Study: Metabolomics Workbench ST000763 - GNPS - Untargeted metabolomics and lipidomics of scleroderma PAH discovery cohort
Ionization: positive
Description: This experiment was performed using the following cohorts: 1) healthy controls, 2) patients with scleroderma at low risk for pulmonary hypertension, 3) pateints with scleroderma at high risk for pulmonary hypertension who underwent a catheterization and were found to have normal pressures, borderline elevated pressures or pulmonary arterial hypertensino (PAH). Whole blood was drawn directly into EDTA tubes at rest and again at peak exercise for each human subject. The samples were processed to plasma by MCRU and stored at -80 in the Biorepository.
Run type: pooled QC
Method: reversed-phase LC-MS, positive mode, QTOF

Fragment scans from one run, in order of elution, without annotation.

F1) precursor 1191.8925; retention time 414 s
184.075=10% 625.527=4% 626.513=5% 749.506=4% 750.506=3% 786.599=96%
787.607=72% 788.609=26% 789.576=3% 808.585=56% 809.585=60% 810.594=55%
811.601=18% 1191.883=100%

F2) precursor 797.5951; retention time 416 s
184.074=100% 185.076=11% 625.516=6% 749.509=9% 786.598=61%

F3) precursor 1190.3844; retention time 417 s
184.074=6% 625.518=2% 749.516=6% 774.596=2% 785.593=2% 786.599=76%
787.607=13% 788.607=6% 808.581=83% 809.587=5% 810.581=3% 812.601=2%
1190.371=100%

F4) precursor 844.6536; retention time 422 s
184.074=14% 786.601=100%

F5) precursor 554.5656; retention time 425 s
252.270=2% 253.273=4% 264.269=26% 265.272=42% 266.275=22% 282.280=4%
283.283=6% 284.287=3% 506.521=3% 518.520=14% 534.525=4% 536.532=100%

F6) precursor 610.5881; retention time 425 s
59.063=19% 264.265=2% 311.258=2% 312.263=2% 337.276=1% 338.268=1%
338.282=1% 339.276=1% 534.531=3% 552.539=1% 575.495=16% 593.508=3%
608.617=1% 610.587=100%

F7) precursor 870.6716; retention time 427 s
184.073=10% 812.616=100% 870.669=21%

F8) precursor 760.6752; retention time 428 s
125.000=3% 184.073=100% 185.077=25% 742.629=8% 758.211=4%

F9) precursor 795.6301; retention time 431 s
184.074=100% 185.077=14% 653.553=5% 654.554=64%

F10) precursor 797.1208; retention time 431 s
125.000=3% 184.074=100% 185.078=4% 785.590=2%

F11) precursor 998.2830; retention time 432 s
207.031=1% 221.081=1% 267.000=4% 281.052=8% 341.022=8% 355.070=22%
371.101=20% 415.037=2% 429.090=16% 445.120=15% 503.108=11% 519.141=3%
963.257=14% 998.292=100%

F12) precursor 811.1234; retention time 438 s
125.001=3% 146.983=3% 184.073=100% 605.554=4% 627.534=19% 650.583=3%
751.523=21% 752.537=5% 774.575=4% 788.617=24% 793.664=6% 809.044=2%
811.120=15%

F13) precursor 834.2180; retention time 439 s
184.073=14% 281.048=8% 341.016=8% 355.069=27% 371.103=29% 429.089=12%
445.122=11% 650.582=44% 651.528=8% 651.583=21% 774.581=49% 775.579=51%
784.586=7% 834.219=100%

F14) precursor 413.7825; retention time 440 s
86.097=5% 88.118=3% 163.016=2% 321.211=100% 323.228=16% 413.786=32%

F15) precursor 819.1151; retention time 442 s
184.070=3% 504.349=3% 506.357=3% 605.546=3% 610.589=1% 635.549=1%
676.969=2% 759.531=4% 760.587=9% 761.569=2% 789.586=2% 790.544=2%
810.588=2% 819.115=100%

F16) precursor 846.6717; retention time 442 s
184.073=13% 788.615=100%

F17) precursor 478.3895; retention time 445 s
88.076=24% 88.114=100% 308.193=2%

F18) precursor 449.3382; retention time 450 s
59.062=73% 162.945=3% 410.307=13% 419.316=100% 419.818=5% 449.341=70%

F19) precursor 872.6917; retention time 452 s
184.073=18% 309.282=3% 813.570=5% 814.632=100%

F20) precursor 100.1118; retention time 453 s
53.043=4% 54.891=2% 55.058=100% 83.087=74% 100.115=86%

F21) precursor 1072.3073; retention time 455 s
221.085=1% 266.999=1% 281.053=5% 297.085=1% 341.019=5% 355.071=18%
371.101=19% 429.090=12% 445.121=14% 503.106=7% 519.142=3% 577.128=2%
1037.270=13% 1072.310=100%

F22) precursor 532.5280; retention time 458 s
55.023=3% 55.030=3% 89.004=4% 89.060=7% 133.088=4% 143.016=25%
151.097=40% 329.218=28% 333.301=8% 515.348=4% 515.380=7% 515.413=100%
515.457=3% 532.533=76%

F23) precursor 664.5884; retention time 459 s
281.299=2% 310.310=2% 439.201=2% 495.282=4% 496.266=11% 551.333=4%
552.329=8% 565.555=7% 565.582=4% 607.398=3% 608.402=12% 629.539=5%
646.606=7% 664.585=100%

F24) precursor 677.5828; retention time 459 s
59.063=32% 184.082=2% 369.339=2% 579.533=31% 600.500=4% 677.581=100%

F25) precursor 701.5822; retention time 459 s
59.061=11% 184.071=100% 184.085=28% 699.312=18% 701.591=35%

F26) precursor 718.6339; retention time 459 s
55.058=1% 83.087=1% 100.113=23% 184.072=11% 319.192=6% 321.214=2%
376.216=1% 399.321=2% 577.519=5% 603.517=1% 658.464=2% 658.488=7%
716.308=2% 718.629=100%

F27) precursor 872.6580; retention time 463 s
184.072=20% 185.076=2% 813.684=5% 814.687=100% 872.653=32%

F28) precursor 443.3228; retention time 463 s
162.945=13% 222.025=4% 264.258=3% 264.271=8% 404.302=21% 413.310=100%
413.812=6%

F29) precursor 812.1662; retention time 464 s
184.073=92% 626.584=10% 652.609=9% 653.597=13% 750.579=20% 751.569=15%
752.580=25% 776.594=21% 777.591=13% 787.671=73% 788.675=73% 809.651=100%
810.652=89% 812.163=92%

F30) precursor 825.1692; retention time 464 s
184.074=79% 630.600=5% 652.590=14% 653.603=17% 776.588=34% 777.595=25%
787.674=6% 809.646=5% 813.687=93% 814.690=100% 815.704=4% 819.651=17%
820.157=4% 825.168=83%

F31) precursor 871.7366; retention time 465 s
184.073=17% 812.563=3% 813.684=100% 871.732=18%

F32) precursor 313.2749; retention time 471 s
57.073=4% 71.085=3% 91.055=70% 95.087=3% 121.029=5% 149.024=98%
205.085=31% 212.133=7% 239.068=6% 296.181=9% 313.273=100%

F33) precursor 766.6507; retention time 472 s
184.073=8% 236.237=4% 264.267=11% 369.353=1% 444.326=2% 581.544=3%
586.594=6% 588.617=2% 604.577=1% 604.596=2% 625.517=1% 703.573=1%
707.503=3% 766.657=100%

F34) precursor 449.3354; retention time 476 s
59.062=78% 184.070=6% 344.989=6% 350.343=14% 407.189=15% 419.322=24%
419.803=6% 420.321=12% 449.337=100%

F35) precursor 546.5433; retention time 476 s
89.060=7% 133.086=7% 151.098=30% 333.296=1% 347.309=3% 347.330=3%
546.538=100%

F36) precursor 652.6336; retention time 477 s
59.063=13% 355.282=100% 355.327=14% 379.283=65% 381.298=16% 407.304=15%
435.351=40% 465.394=13% 519.443=16% 547.473=21% 575.505=36% 617.534=13%
617.550=17% 652.630=94%

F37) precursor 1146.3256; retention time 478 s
221.084=1% 267.001=1% 281.051=4% 341.020=4% 355.071=15% 371.101=15%
415.037=1% 429.087=13% 445.120=11% 503.109=4% 519.137=2% 577.131=1%
1111.284=13% 1146.328=100%

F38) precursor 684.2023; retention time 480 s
147.066=1% 207.032=3% 221.084=5% 267.000=2% 281.050=4% 295.103=1%
341.018=19% 355.069=11% 400.982=2% 415.041=1% 429.088=28% 475.003=1%
489.059=1% 684.201=100%

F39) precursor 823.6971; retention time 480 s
640.600=50% 764.592=100% 821.024=2%

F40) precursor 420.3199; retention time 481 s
162.945=16% 222.018=10% 264.274=9% 266.958=6% 288.192=6% 295.000=4%
295.208=4% 313.006=6% 325.040=19% 343.070=6% 355.090=7% 403.151=5%
411.314=44% 420.322=100%

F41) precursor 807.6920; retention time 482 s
184.074=4% 185.078=1% 387.293=1% 600.614=1% 618.620=1% 624.507=1%
624.584=2% 624.626=5% 747.512=2% 748.496=1% 748.525=1% 748.554=1%
748.618=15% 807.689=100%

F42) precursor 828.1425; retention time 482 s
124.999=3% 184.073=100% 185.075=4% 780.557=2% 798.606=6% 809.641=4%
823.662=5% 828.144=72%

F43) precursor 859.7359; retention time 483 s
184.074=19% 800.593=2% 801.687=100% 801.741=3%

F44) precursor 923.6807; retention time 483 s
101.110=1% 251.965=2% 313.253=2% 643.538=4% 806.681=3% 823.691=3%
850.657=7% 863.605=1% 864.607=4% 865.649=2% 866.669=3% 923.683=100%

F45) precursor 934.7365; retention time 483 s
184.073=8% 823.660=2% 874.659=2% 876.678=100% 934.727=53%

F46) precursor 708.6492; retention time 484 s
88.077=63% 88.114=100% 100.113=44% 495.261=43% 551.315=12% 551.335=10%
591.594=17% 603.584=15% 603.599=18% 607.386=50% 609.600=14% 663.440=31%
663.461=92% 691.481=12%

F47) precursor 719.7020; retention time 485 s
59.063=6% 184.075=4% 262.253=19% 319.195=20% 321.212=23% 369.360=4%
375.222=4% 377.236=5% 602.588=100% 620.600=34% 628.609=4% 646.607=4%
659.493=55% 719.697=25%

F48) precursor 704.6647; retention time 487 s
59.062=9% 143.149=1% 155.105=2% 184.074=31% 185.069=2% 185.076=3%
336.219=3% 369.347=7% 370.350=4% 379.278=2% 563.554=4% 617.449=3%
628.601=6% 704.666=100%

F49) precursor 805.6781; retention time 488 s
59.065=6% 143.155=17% 184.073=100% 185.076=27% 186.076=12% 492.408=7%
621.500=9% 622.495=27% 745.472=12% 745.512=10% 746.486=33% 746.583=5%
787.680=10% 801.683=8%

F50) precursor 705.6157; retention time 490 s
59.062=76% 184.073=94% 185.074=20% 331.275=30% 337.228=17% 407.314=51%
408.314=91% 410.350=45% 600.494=100% 642.625=60% 645.463=19% 669.551=19%
670.548=24% 688.561=63%

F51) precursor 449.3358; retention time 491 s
59.064=69% 410.326=27% 419.318=4% 419.338=3% 419.347=4% 419.844=4%
428.825=4% 449.337=100%

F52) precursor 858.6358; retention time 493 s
184.070=12% 385.275=15% 474.365=7% 717.618=5% 763.500=14% 775.545=5%
799.542=4% 800.604=3% 800.641=8% 800.666=3% 823.666=3% 823.686=4%
838.697=9% 858.632=100%

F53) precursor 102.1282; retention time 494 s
58.069=21% 60.048=45% 60.084=19% 72.083=3% 74.098=14% 102.129=100%

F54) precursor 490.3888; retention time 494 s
83.086=7% 100.113=95% 149.025=4% 391.277=3% 438.309=11% 460.343=4%
490.391=100%

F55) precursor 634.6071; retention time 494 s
250.254=7% 262.254=42% 264.265=5% 280.262=6% 354.367=4% 598.592=9%
616.601=100% 634.613=29%

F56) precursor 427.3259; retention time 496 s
82.064=1% 118.921=2% 118.925=1% 162.947=19% 184.075=3% 222.009=1%
222.022=4% 240.030=1% 264.270=12% 295.198=2% 406.335=1% 416.998=1%
418.325=31% 427.329=100%

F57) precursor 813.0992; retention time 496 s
184.073=3% 252.270=3% 264.269=34% 282.282=3% 602.616=2% 614.624=14%
632.634=52% 650.646=6% 794.687=100% 795.693=4%

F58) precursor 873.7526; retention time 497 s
184.073=16% 815.699=100% 873.748=19%

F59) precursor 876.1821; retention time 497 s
184.073=35% 654.615=4% 778.606=10% 779.621=8% 815.705=4% 816.633=11%
816.702=4% 817.698=30% 837.680=36% 838.655=6% 838.686=20% 845.165=6%
846.166=49% 876.175=100%

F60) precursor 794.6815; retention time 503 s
100.112=2% 184.073=13% 264.268=3% 493.390=1% 494.397=2% 495.393=2%
503.411=2% 577.520=2% 605.541=1% 653.551=1% 699.274=1% 735.519=2%
759.661=3% 794.684=100%

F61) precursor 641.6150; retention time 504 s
339.289=8% 340.293=9% 341.305=9% 342.309=11% 606.554=100% 624.565=3%

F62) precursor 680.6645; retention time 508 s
59.063=13% 369.353=8% 379.281=10% 381.300=17% 383.317=79% 407.316=83%
435.347=10% 495.266=11% 551.331=10% 575.503=87% 603.531=10% 607.394=16%
663.456=51% 680.666=100%

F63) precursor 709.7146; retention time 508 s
59.064=6% 88.113=24% 236.236=5% 282.283=1% 410.325=2% 492.416=2%
495.274=2% 574.579=2% 604.605=33% 622.606=10% 632.549=3% 664.452=7%
692.592=3% 709.712=100%

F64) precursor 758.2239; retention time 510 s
147.065=2% 184.073=3% 207.032=2% 221.084=3% 266.995=1% 281.050=18%
295.105=2% 326.968=2% 341.017=7% 355.069=5% 415.036=6% 429.091=9%
503.107=13% 758.222=100%

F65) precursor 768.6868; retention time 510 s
88.114=25% 184.072=48% 282.275=8% 310.309=25% 361.279=30% 365.303=4%
389.307=11% 495.425=6% 514.362=4% 579.510=7% 627.536=52% 709.528=6%
750.563=9% 768.684=100%

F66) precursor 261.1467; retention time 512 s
54.988=5% 71.954=10% 98.975=100% 99.980=32% 140.000=48% 141.001=11%
141.037=12% 158.993=16% 159.036=34% 159.999=9% 160.034=47% 200.025=14%
200.063=10% 201.063=21%

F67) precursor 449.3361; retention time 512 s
59.063=47% 84.082=2% 350.346=8% 372.112=5% 419.320=13% 449.332=100%

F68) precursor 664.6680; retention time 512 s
59.063=6% 278.285=13% 279.290=19% 280.289=7% 296.289=5% 297.299=5%
606.623=4% 616.638=8% 628.631=10% 629.542=24% 629.583=4% 646.571=4%
646.639=100% 647.655=6%

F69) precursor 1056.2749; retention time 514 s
267.000=1% 281.050=3% 297.085=1% 341.019=3% 355.070=12% 371.100=16%
415.024=1% 429.088=7% 445.121=10% 503.113=2% 519.136=2% 1056.278=100%

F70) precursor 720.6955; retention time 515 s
59.063=6% 88.114=4% 184.073=13% 317.207=5% 335.224=4% 369.353=13%
579.534=83% 619.621=9% 621.630=3% 633.651=3% 644.618=6% 661.537=7%
703.561=11% 720.696=100%

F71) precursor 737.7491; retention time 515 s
59.063=35% 88.112=9% 102.129=18% 265.272=14% 579.526=28% 602.614=11%
618.621=19% 619.622=35% 620.627=100% 632.640=11% 637.620=13% 638.634=37%
702.580=26% 737.742=94%

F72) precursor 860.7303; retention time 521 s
184.072=3% 259.205=4% 543.440=6% 545.455=3% 547.467=4% 549.489=12%
569.466=4% 571.468=5% 597.490=8% 807.690=5% 825.604=3% 825.694=100%
842.729=3% 860.727=88%

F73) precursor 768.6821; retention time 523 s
88.113=9% 89.118=1% 184.073=9% 310.311=1% 341.306=1% 363.288=1%
467.374=15% 495.403=12% 579.536=11% 627.535=4% 709.521=1% 750.614=1%
766.134=1% 768.673=100%

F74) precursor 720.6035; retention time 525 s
59.064=8% 175.149=7% 184.075=13% 369.351=100% 423.349=12% 447.330=8%
461.361=8% 519.450=13% 559.462=7% 579.536=98% 603.620=15% 621.633=14%
703.508=10% 703.572=19%

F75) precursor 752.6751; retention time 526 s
88.076=3% 88.113=29% 381.307=2% 479.361=2% 521.468=1% 523.457=2%
549.491=10% 577.520=2% 632.623=1% 634.628=1% 635.637=4% 653.670=2%
717.584=4% 752.667=100%

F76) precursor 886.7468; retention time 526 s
259.203=3% 569.454=2% 571.470=5% 573.489=5% 575.503=9% 595.471=11%
597.484=4% 833.696=3% 851.711=100% 886.743=57%

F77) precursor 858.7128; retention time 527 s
184.073=7% 397.380=5% 547.473=5% 561.445=8% 573.490=2% 599.505=4%
601.518=5% 613.481=7% 763.487=4% 775.539=4% 793.566=4% 823.681=9%
841.692=14% 858.713=100%

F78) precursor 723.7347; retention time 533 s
59.063=3% 74.098=13% 264.267=12% 282.281=3% 369.350=6% 370.356=9%
608.565=3% 614.620=3% 632.631=54% 650.648=21% 663.448=7% 705.633=3%
706.507=5% 723.734=100%

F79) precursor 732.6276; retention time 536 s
88.114=2% 161.133=1% 184.073=10% 301.214=1% 369.351=22% 509.461=1%
547.332=1% 549.485=4% 669.559=2% 672.596=2% 674.632=1% 697.614=1%
714.615=4% 732.621=100%

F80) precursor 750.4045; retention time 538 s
88.112=4% 617.207=3% 709.377=100% 750.404=10%

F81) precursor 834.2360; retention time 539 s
221.085=3% 281.051=5% 282.056=1% 283.049=2% 341.015=2% 355.070=10%
356.073=6% 357.066=8% 415.043=1% 429.088=2% 431.094=1% 504.107=2%
505.104=2% 834.237=100%

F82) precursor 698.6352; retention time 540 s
88.113=7% 175.146=2% 243.211=2% 369.350=19% 370.351=3% 371.352=4%
411.338=2% 425.344=2% 635.653=10% 653.664=13% 653.733=2% 663.575=6%
680.679=6% 698.637=100%

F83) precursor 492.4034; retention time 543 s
88.115=3% 102.129=100% 149.027=2% 251.055=2% 307.103=4% 363.172=12%
363.198=2% 383.036=2% 419.239=14% 475.185=3% 475.292=13% 492.399=68%

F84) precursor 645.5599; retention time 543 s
57.072=4% 135.115=4% 147.115=5% 161.132=8% 175.148=4% 183.217=3%
257.223=4% 277.225=4% 281.188=11% 363.305=3% 367.339=12% 369.352=100%
463.390=8% 463.400=4%

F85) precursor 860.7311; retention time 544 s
277.216=5% 547.471=5% 549.484=13% 561.449=13% 563.466=9% 565.482=4%
575.504=5% 587.464=17% 589.484=10% 601.523=5% 615.500=13% 825.692=7%
843.707=37% 860.729=100%

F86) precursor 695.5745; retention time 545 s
147.117=2% 161.129=2% 309.241=3% 327.238=5% 369.350=38% 579.530=3%
580.538=88% 695.576=100%

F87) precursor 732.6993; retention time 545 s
88.113=13% 149.131=2% 161.134=1% 184.072=12% 369.352=16% 370.354=33%
371.357=16% 411.374=2% 547.323=2% 672.600=4% 697.586=16% 697.651=2%
714.620=2% 732.703=100%

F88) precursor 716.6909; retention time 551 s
59.063=21% 282.278=1% 460.367=1% 716.691=100%

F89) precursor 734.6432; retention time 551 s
184.072=15% 337.243=4% 356.982=3% 365.207=2% 369.353=17% 461.361=10%
523.471=6% 551.502=38% 609.249=6% 671.568=4% 671.594=2% 716.643=3%
717.718=2% 734.634=100%

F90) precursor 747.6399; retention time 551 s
59.063=5% 88.077=4% 88.115=9% 184.069=4% 184.078=3% 524.474=6%
640.627=4% 681.620=5% 681.646=3% 687.566=3% 687.610=4% 688.563=5%
689.567=3% 747.635=100%

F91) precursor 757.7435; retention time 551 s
55.056=1% 83.087=2% 100.113=37% 337.241=4% 338.246=3% 697.585=13%
757.742=100%
